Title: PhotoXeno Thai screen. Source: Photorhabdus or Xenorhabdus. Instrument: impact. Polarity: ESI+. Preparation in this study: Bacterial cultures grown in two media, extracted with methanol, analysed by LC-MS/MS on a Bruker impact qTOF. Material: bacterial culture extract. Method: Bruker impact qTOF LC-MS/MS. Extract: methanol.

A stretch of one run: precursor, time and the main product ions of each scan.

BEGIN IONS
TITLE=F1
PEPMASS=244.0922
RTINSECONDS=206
105.032 100
227.117 22
103.053 21
200.107 19
226.087 17
106.037 10
130.064 10
242.166 9
140.107 8
115.052 7
144.081 7
227.142 6
156.080 5
120.081 5
228.122 5
158.060 5
156.045 5
170.096 5
172.112 4
END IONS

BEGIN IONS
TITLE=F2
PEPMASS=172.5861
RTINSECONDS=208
132.044 100
128.048 79
118.064 64
104.048 49
117.056 32
146.059 27
103.053 23
130.065 21
101.036 15
129.045 13
133.048 10
115.053 10
129.066 10
105.053 8
131.062 8
96.080 7
130.040 6
144.045 6
145.076 6
132.009 5
119.067 5
128.106 5
106.997 5
147.061 5
145.049 4
155.059 4
95.048 4
169.077 4
END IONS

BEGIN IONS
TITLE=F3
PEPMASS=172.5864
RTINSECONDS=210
128.048 100
132.044 75
118.064 74
104.048 46
117.056 36
146.061 23
130.064 20
103.053 15
129.047 13
131.061 11
145.078 10
101.037 9
105.044 7
95.051 7
115.053 6
119.066 6
121.075 5
155.059 5
116.047 5
117.071 5
127.041 5
132.074 5
153.067 5
158.091 5
96.079 5
133.047 4
130.038 4
END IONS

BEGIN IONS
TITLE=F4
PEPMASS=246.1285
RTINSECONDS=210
227.118 100
140.106 29
130.064 21
105.032 17
103.053 16
228.121 13
120.080 13
121.076 11
171.091 10
199.124 10
244.096 10
199.086 9
144.079 9
98.059 9
174.115 8
200.126 7
115.054 7
129.069 7
117.055 6
226.085 6
126.054 5
154.071 5
128.106 5
156.078 5
169.077 5
173.106 5
111.067 5
112.110 5
118.065 5
110.059 4
166.123 4
130.083 4
96.079 4
END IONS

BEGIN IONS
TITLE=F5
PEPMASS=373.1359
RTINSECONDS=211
373.141 100
241.072 26
128.070 24
95.059 12
138.055 11
122.058 11
311.141 9
194.045 8
242.078 8
329.187 8
103.053 8
141.068 8
331.144 7
159.093 7
299.141 7
144.080 6
193.134 6
329.149 6
371.169 6
225.137 6
237.125 6
198.057 6
211.122 6
193.101 6
196.112 6
239.157 6
148.074 6
151.087 6
226.109 6
169.064 6
240.118 6
170.071 5
223.126 5
245.128 5
309.124 5
153.064 5
END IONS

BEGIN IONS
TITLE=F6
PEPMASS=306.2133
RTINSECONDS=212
176.107 100
306.217 16
177.110 12
114.090 9
100.075 6
140.070 6
120.080 4
END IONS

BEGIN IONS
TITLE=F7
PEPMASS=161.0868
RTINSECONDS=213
115.054 100
135.091 96
120.081 39
103.053 34
117.056 32
118.064 23
106.995 19
131.019 18
131.058 18
95.050 17
112.076 16
128.051 16
98.047 15
130.063 15
136.073 15
144.045 15
105.031 15
116.054 15
113.097 14
127.056 14
96.079 14
134.917 14
139.088 14
113.962 13
119.047 13
121.050 13
159.089 12
100.941 12
157.077 12
98.018 11
134.057 11
106.066 10
155.071 10
124.965 10
141.055 10
159.063 10
END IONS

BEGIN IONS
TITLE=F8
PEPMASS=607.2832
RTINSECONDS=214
203.103 100
173.128 31
201.123 12
101.069 11
314.135 11
226.118 9
204.106 8
498.230 7
539.245 4
387.197 4
END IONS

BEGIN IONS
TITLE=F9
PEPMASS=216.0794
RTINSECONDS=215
174.037 100
175.044 58
147.025 47
115.053 28
134.019 27
130.064 26
103.053 26
120.079 18
105.000 15
118.064 14
141.069 14
144.080 13
135.026 13
167.071 13
142.063 13
184.094 11
183.093 11
104.048 11
168.080 10
128.061 10
197.108 10
134.956 9
140.049 9
170.060 8
170.095 8
212.127 8
121.075 8
105.031 7
155.058 7
116.055 7
166.088 7
199.121 7
117.056 6
191.083 6
124.073 6
171.094 6
END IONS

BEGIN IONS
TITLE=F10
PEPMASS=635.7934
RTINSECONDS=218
260.124 100
173.129 29
201.124 16
373.140 16
314.134 15
261.127 14
635.798 13
535.742 11
406.184 10
526.739 9
185.091 8
161.093 6
498.230 6
174.056 6
626.792 5
484.226 5
407.193 5
598.789 5
296.124 5
391.125 5
536.247 4
101.069 4
END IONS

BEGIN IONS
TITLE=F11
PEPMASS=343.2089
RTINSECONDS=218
325.203 100
211.111 60
212.116 20
326.205 20
214.090 19
138.090 18
343.213 18
183.090 16
114.091 16
198.159 13
95.059 12
134.955 12
130.064 9
298.191 8
118.064 8
112.074 7
166.085 7
130.086 6
255.149 6
132.080 6
128.070 6
164.071 6
214.132 5
186.091 5
185.108 5
98.059 5
174.075 5
227.116 5
226.157 5
138.055 5
184.112 5
195.113 4
206.115 4
212.075 4
END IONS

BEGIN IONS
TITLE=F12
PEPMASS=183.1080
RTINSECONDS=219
135.091 100
121.076 49
181.097 42
136.097 35
122.083 32
97.967 26
109.077 21
107.059 20
137.107 14
95.058 14
115.052 13
149.107 13
150.091 12
128.062 11
129.069 10
144.044 10
123.089 10
168.072 10
124.097 9
141.067 8
124.064 8
128.938 8
104.049 8
155.063 8
108.068 8
103.053 8
96.041 7
166.065 7
143.071 7
116.048 6
132.066 6
150.109 6
163.086 6
130.065 6
167.073 5
120.078 5
END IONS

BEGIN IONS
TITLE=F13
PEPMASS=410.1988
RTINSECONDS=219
183.113 100
138.091 57
141.102 44
139.049 26
113.107 23
155.118 21
156.079 19
246.077 14
252.136 12
328.097 10
184.115 9
110.071 9
154.063 9
182.061 8
114.090 8
210.055 7
200.072 7
120.080 6
112.039 6
230.139 6
284.107 5
228.066 5
346.106 5
207.112 5
130.086 5
128.071 4
110.096 4
323.194 4
164.107 4
END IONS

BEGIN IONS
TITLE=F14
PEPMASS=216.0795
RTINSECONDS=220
174.037 100
175.044 71
134.017 51
103.053 37
147.026 37
130.064 34
115.053 33
168.079 30
199.123 25
167.069 23
140.051 20
118.066 19
170.060 18
133.033 17
155.061 17
197.106 16
142.066 16
171.090 16
135.026 16
105.000 15
183.090 15
143.070 15
128.062 14
105.033 14
117.056 14
170.096 13
184.096 13
95.059 12
134.956 12
120.078 11
141.068 11
153.068 10
170.081 10
129.068 10
185.071 10
105.069 9
END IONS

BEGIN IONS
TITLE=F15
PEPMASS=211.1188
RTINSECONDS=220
183.091 100
166.065 38
211.122 38
139.053 26
174.037 22
175.045 16
181.075 14
103.053 13
115.054 12
134.017 12
140.049 11
184.094 10
120.080 8
147.026 8
167.070 8
156.082 8
168.075 7
154.067 7
155.062 7
130.065 7
142.064 6
182.083 6
98.060 6
185.072 5
138.127 5
118.041 5
105.033 5
114.091 4
170.094 4
END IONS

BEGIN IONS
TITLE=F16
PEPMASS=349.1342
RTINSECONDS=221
133.031 100
221.096 46
104.999 40
132.048 14
333.146 14
126.054 13
150.057 11
95.058 10
137.022 9
211.119 8
128.081 7
174.058 6
142.085 5
203.084 4
222.099 4
END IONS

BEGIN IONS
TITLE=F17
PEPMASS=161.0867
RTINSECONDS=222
103.053 100
131.048 25
120.080 22
105.045 21
95.049 19
102.045 17
143.072 16
117.057 15
105.032 12
130.065 12
128.061 11
144.043 9
106.064 8
118.064 7
132.079 7
139.053 7
159.102 7
107.069 6
115.054 6
106.046 6
104.060 6
146.083 5
132.050 5
98.995 5
136.062 5
134.081 5
136.096 4
100.943 4
133.085 4
157.076 4
97.992 4
113.040 4
116.046 4
121.073 4
159.044 4
END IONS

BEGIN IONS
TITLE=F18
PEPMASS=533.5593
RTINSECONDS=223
533.564 100
315.203 11
201.124 10
147.112 5
129.102 5
531.248 4
141.102 3
316.203 2
527.892 2
229.118 2
287.138 2
161.092 2
495.554 2
130.088 2
218.150 2
524.561 1
527.558 1
174.054 1
224.140 1
521.201 1
202.126 1
508.241 1
528.219 1
515.231 1
508.575 1
187.109 1
471.209 1
495.219 1
519.545 1
521.701 1
522.203 1
530.234 1
183.111 1
338.169 1
END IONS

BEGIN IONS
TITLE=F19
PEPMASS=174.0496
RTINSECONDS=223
128.049 100
132.044 91
118.064 73
104.049 34
130.065 32
146.060 30
129.045 27
117.057 24
133.047 16
131.060 15
103.053 15
145.075 10
101.037 7
155.061 7
119.069 6
115.054 6
127.052 5
102.044 5
105.054 5
105.034 5
101.003 4
END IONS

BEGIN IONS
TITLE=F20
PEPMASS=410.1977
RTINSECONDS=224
183.113 100
138.090 71
141.101 57
156.079 54
246.075 45
184.075 40
328.096 30
139.050 26
346.108 25
182.059 22
155.117 20
202.086 20
230.139 18
228.066 18
323.197 16
110.071 14
200.072 13
212.128 13
252.135 13
113.106 13
110.096 12
284.107 11
164.106 11
154.065 10
310.086 10
138.053 9
112.038 9
302.118 9
157.083 9
185.079 9
247.081 9
128.070 9
96.044 9
210.056 8
95.059 8
299.083 8
END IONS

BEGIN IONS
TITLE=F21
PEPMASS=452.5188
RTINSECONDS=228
452.524 100
187.108 44
279.118 11
390.826 8
423.173 7
422.843 6
174.113 5
391.158 5
229.120 5
371.179 4
128.105 4
201.123 4
446.850 4
447.183 4
129.101 3
302.137 3
446.517 3
449.686 3
110.070 3
116.070 3
188.111 3
280.117 3
423.837 3
428.847 3
366.203 2
END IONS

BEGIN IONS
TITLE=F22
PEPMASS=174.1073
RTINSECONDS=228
128.106 100
132.044 93
128.049 75
132.101 73
118.065 57
130.065 56
104.049 41
117.056 36
146.060 27
129.044 18
145.075 13
105.044 12
131.062 12
105.032 11
115.053 10
129.110 8
129.070 7
103.053 7
116.049 7
101.002 6
133.103 6
130.039 6
119.069 6
101.037 5
132.080 5
149.107 5
135.091 5
144.079 5
151.087 5
97.063 5
95.060 5
119.058 4
142.068 4
95.047 4
97.992 4
112.038 4
END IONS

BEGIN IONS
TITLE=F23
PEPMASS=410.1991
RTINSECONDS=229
183.113 100
138.091 57
141.102 32
139.050 21
252.135 15
113.107 13
155.118 12
184.116 9
184.075 8
207.113 8
110.096 6
156.079 6
139.094 6
END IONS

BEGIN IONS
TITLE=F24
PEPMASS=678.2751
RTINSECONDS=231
678.280 100
187.107 61
183.112 24
585.234 14
566.921 11
585.728 11
655.246 10
410.202 9
252.135 9
161.093 9
505.196 9
564.724 8
564.227 8
391.124 7
246.078 7
321.159 7
188.110 7
669.772 6
562.197 6
586.236 6
471.177 6
481.246 6
621.741 5
567.257 5
566.588 5
184.115 5
503.206 5
302.133 5
129.100 5
432.189 5
502.131 5
669.273 5
430.183 4
363.116 4
557.916 4
676.188 4
END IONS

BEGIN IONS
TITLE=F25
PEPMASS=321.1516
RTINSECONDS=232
173.071 100
130.064 54
145.076 35
157.075 27
138.091 26
118.064 24
140.070 19
146.059 18
131.060 18
144.080 18
156.044 16
128.049 16
174.055 11
103.053 10
120.080 10
132.065 10
255.075 9
128.106 9
117.057 9
185.109 8
152.056 8
144.042 7
227.081 7
242.071 7
128.068 7
183.092 7
171.093 7
105.034 7
175.084 6
212.060 6
104.052 6
110.096 6
176.069 6
184.065 6
157.048 6
146.077 5
END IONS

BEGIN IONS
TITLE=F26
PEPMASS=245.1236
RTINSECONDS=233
185.107 100
227.118 21
186.111 12
END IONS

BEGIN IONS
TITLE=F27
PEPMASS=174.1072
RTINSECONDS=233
128.106 100
132.101 83
130.064 29
118.064 25
132.044 22
128.048 20
129.110 14
103.053 12
117.055 11
104.048 10
129.049 8
133.104 7
131.060 7
146.060 6
101.037 5
145.075 5
116.049 5
95.059 5
END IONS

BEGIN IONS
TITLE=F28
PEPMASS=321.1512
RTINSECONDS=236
152.057 100
144.079 54
173.071 54
174.055 48
130.064 47
135.029 37
118.064 35
146.059 34
157.076 34
140.071 29
128.106 28
145.076 27
120.079 24
132.065 23
132.042 19
212.059 17
117.053 16
103.052 15
186.094 14
208.044 14
205.078 14
150.057 14
227.083 13
97.990 13
184.065 13
105.069 13
170.101 12
188.071 12
200.107 11
156.044 11
254.119 11
100.075 11
211.087 11
172.075 11
138.091 11
156.081 11
END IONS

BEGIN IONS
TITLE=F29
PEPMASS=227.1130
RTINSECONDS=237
185.107 100
144.043 18
109.039 14
225.103 13
116.050 10
167.072 9
168.080 8
186.111 7
129.069 7
154.066 7
143.072 7
105.031 6
166.067 6
141.070 6
97.988 6
144.081 6
156.079 6
182.085 6
170.085 5
115.054 5
169.077 5
107.061 5
97.074 5
134.059 5
117.057 5
184.111 5
112.064 4
118.066 4
116.982 4
181.093 4
187.125 4
180.079 4
END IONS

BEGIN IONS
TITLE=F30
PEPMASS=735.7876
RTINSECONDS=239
735.795 100
385.164 68
187.108 55
403.176 32
386.166 22
642.741 15
201.122 14
404.179 12
566.586 8
643.745 8
558.268 7
643.258 7
381.182 7
585.232 7
559.272 6
567.256 4
188.115 4
644.248 4
302.132 4
621.736 4
522.212 4
213.088 4
566.923 4
212.062 4
358.143 4
405.179 4
129.100 4
403.242 4
389.154 4
344.143 3
400.126 3
727.276 3
387.148 3
128.072 3
585.722 3
347.165 3
END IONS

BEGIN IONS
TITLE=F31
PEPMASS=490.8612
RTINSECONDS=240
490.864 100
454.253 77
187.108 48
318.095 48
201.126 45
319.128 38
322.129 34
229.115 29
489.196 26
174.111 25
472.262 25
318.120 24
406.230 24
488.264 22
489.241 22
487.254 21
317.119 21
245.125 20
485.195 20
474.275 19
488.138 19
473.272 17
246.079 17
487.220 16
320.160 16
215.140 16
455.261 16
129.103 16
431.181 15
104.051 15
315.130 15
488.198 15
235.122 15
473.693 14
116.071 13
END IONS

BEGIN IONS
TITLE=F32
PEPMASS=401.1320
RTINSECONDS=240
128.106 100
140.106 72
307.115 70
110.095 61
130.087 53
147.112 50
129.102 49
241.063 43
182.025 42
309.128 39
156.101 38
313.121 38
243.079 37
311.139 37
183.034 36
184.042 35
114.091 35
212.074 35
131.973 32
259.075 32
261.091 31
142.086 30
200.037 30
98.060 29
211.121 29
128.069 29
118.066 29
196.075 28
231.114 28
186.111 28
182.081 27
132.100 27
232.116 25
198.091 24
156.011 24
138.089 23
END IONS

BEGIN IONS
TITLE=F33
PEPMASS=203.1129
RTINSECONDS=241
158.096 100
143.072 62
199.123 48
168.081 33
186.091 28
185.108 28
130.064 27
118.064 26
170.084 26
117.057 25
200.126 21
115.053 21
157.076 19
169.078 19
167.074 15
144.078 14
159.099 13
103.053 13
153.056 12
128.061 11
141.069 11
187.088 11
171.088 9
132.045 6
154.064 5
188.093 5
156.080 4
END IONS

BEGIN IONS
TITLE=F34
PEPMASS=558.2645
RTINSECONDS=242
385.164 100
212.060 50
403.175 43
230.070 35
386.168 16
248.080 11
297.148 9
166.055 6
404.179 5
290.089 5
231.074 4
END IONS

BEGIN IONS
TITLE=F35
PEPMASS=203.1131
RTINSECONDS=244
158.096 100
143.072 63
199.123 40
186.091 30
130.065 29
168.081 29
118.064 25
185.107 24
170.084 23
117.057 23
167.073 21
169.077 20
115.053 19
200.126 17
157.076 15
141.069 13
144.079 13
159.100 13
153.057 11
132.045 10
103.053 8
187.088 8
171.090 7
188.093 6
128.062 6
142.066 5
155.062 4
154.062 4
END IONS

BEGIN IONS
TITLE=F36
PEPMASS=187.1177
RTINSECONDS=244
109.075 100
95.059 10
110.080 8
115.054 6
116.049 5
128.049 4
105.032 4
END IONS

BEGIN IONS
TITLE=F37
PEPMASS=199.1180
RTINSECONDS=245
158.096 100
143.072 52
157.075 33
186.091 29
168.081 28
185.108 27
118.064 25
130.065 25
169.076 21
170.084 21
117.056 21
103.053 20
141.102 18
115.053 15
111.055 15
167.073 15
144.079 13
141.070 11
187.087 11
112.062 9
171.090 9
132.044 8
153.056 7
188.094 7
184.098 7
197.164 7
104.049 7
139.085 7
159.100 7
128.062 6
149.105 6
186.108 5
168.125 5
167.119 5
136.099 5
154.066 5
END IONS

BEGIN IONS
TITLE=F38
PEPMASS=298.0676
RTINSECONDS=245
150.115 100
211.124 93
253.137 55
182.096 43
183.093 42
95.059 39
194.096 34
109.075 32
118.065 29
112.086 27
149.107 26
104.052 23
170.097 23
111.091 22
156.081 22
173.070 20
151.086 19
283.145 19
120.080 19
130.065 18
107.048 16
212.127 14
137.106 14
103.054 14
209.108 14
256.182 13
105.033 13
295.165 13
164.071 13
205.133 12
154.066 11
122.082 11
167.086 11
239.119 10
193.087 10
255.113 10
END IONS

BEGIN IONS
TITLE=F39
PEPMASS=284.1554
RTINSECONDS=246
156.080 100
151.123 93
282.124 76
192.093 70
220.089 65
267.113 64
249.102 61
236.070 48
100.039 46
148.043 46
114.090 42
209.107 40
174.091 40
120.080 40
237.102 37
191.086 36
180.081 35
236.118 35
221.106 34
105.032 34
130.064 32
115.053 30
184.112 30
118.066 28
149.106 28
284.159 28
105.069 27
206.084 26
211.121 26
265.098 26
203.085 25
210.091 25
144.080 24
223.122 23
184.076 23
133.031 23
END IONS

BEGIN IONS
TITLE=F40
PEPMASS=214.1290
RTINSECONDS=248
115.053 100
128.061 97
143.085 77
170.096 41
142.065 41
129.068 37
185.108 23
168.081 17
153.069 16
197.107 13
155.062 12
171.093 11
169.087 10
116.057 10
144.085 9
152.061 8
141.069 8
140.049 8
127.053 7
98.058 6
120.080 6
130.072 5
154.068 5
117.069 5
167.073 4
END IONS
